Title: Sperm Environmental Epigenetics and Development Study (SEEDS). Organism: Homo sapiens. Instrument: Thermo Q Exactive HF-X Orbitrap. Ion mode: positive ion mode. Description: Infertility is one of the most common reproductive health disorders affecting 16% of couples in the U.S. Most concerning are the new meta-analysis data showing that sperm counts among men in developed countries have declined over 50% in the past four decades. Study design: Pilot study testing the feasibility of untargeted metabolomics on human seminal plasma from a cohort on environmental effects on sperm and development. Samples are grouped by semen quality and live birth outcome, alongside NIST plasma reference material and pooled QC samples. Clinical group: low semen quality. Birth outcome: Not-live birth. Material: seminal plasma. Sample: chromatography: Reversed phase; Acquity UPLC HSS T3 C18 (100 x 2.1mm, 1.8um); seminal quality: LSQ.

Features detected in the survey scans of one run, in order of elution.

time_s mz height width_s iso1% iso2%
382 612.3395 5.4e8 5 - -
382 612.0892 4.1e8 5 91 -
388 255.1703 3.8e7 5 - -
390 149.0123 3.6e7 8 - -
391 479.3119 1.0e8 6 29 -
393 776.3969 3.6e7 6 53 -
393 621.3188 3.0e7 6 - -
399 164.9846 3.5e7 37 - -
399 116.9860 3.2e7 22 - -
401 481.3275 6.1e7 5 - -
401 683.6018 3.3e7 6 - -
405 116.9859 2.9e7 11 - -
409 776.5894 3.4e7 5 - -
409 776.9902 2.8e7 5 - -
410 506.2863 1.8e8 6 27 4
410 776.7897 3.7e7 5 - -
410 647.4925 3.1e7 6 - -
410 647.3255 3.0e7 6 71 -
415 164.9845 3.5e7 15 - -
418 394.2587 6.3e7 6 23 -
421 849.1706 5.6e7 5 59 -
421 679.7382 3.5e7 5 - -
421 848.9200 3.2e7 5 54 -
422 545.7678 3.2e8 5 57 -
422 849.4221 6.9e7 5 - -
422 508.3019 5.6e7 5 25 -
422 679.5376 3.6e7 5 - -
426 488.7462 3.0e7 6 - -
427 366.6873 9.3e7 4 - -
427 396.2744 5.4e7 4 25 -
429 417.2112 1.5e8 4 43 -
429 351.6926 7.8e7 4 - -
430 506.2863 9.7e7 6 28 -
431 373.2443 1.1e8 6 - -
433 737.8825 6.6e7 5 100 -
433 885.4579 5.3e7 5 - -
433 738.3832 4.6e7 5 - -
433 885.6583 4.4e7 5 - -
433 885.2575 4.1e7 5 17 -
433 632.6142 3.5e7 5 - -
433 632.9006 3.3e7 5 - -
433 885.8589 2.9e7 5 - -
433 737.7154 2.6e7 5 40 -
434 738.0493 7.7e7 5 - -
434 632.7574 3.9e7 5 - -
436 745.3869 4.1e7 6 - -
436 745.2200 3.4e7 6 100 -
436 894.2634 3.2e7 6 - -
436 894.4640 2.9e7 6 - -
436 894.0630 2.7e7 6 18 -
438 149.0122 3.7e7 5 - -
439 506.2864 3.9e7 6 28 4
442 508.3020 2.6e7 5 28 -
445 164.9845 3.5e7 20 - -
450 546.2597 3.2e7 5 55 -
453 765.3914 5.1e7 6 - -
453 612.7148 5.1e7 6 - -
464 617.3215 6.5e7 5 - -
464 617.5220 5.7e7 5 - -
464 771.4002 5.1e7 5 52 -
464 617.1210 3.7e7 5 19 -
464 617.7225 3.6e7 5 - -
464 771.1497 3.1e7 5 145 -
471 149.0122 4.2e7 32 - -
474 116.9860 3.1e7 11 - -
488 149.0122 4.7e7 14 - -
493 516.2958 6.4e7 6 34 -
494 514.2802 1.2e8 5 31 -
494 408.2346 6.4e7 5 39 -
494 419.2255 4.1e7 5 - -
499 149.0122 4.7e7 12 - -
499 164.9845 3.9e7 49 - -
499 116.9859 3.5e7 19 - -
507 579.2871 4.2e8 5 - -
507 723.8571 3.4e8 5 46 -
507 579.4872 3.4e8 5 - -
507 579.0869 2.8e8 5 12 -
507 723.6068 2.3e8 5 125 -
507 579.6875 2.0e8 5 - -
507 579.8879 8.5e7 5 - -
520 149.0122 5.2e7 19 - -
521 116.9859 3.7e7 35 - -
526 149.0122 5.3e7 6 - -
526 164.9845 4.5e7 29 - -
526 185.1149 2.9e7 6 7 -
532 205.0599 2.9e7 6 - -
537 793.7897 2.1e8 6 - -
537 793.5897 2.0e8 6 9 -
537 793.9897 1.7e8 6 - -
537 793.3895 9.7e7 6 48 -
537 794.1900 9.6e7 6 - -
537 661.6590 7.2e7 5 - -
537 661.4920 5.6e7 5 100 -
537 116.9859 3.1e7 5 - -
537 661.9930 2.9e7 5 - -
540 246.1649 3.4e7 4 29 -
542 393.2245 3.0e8 6 22 -
542 317.2109 1.8e8 6 22 -
542 353.2320 1.2e8 6 21 -
542 299.2004 1.1e8 6 20 -
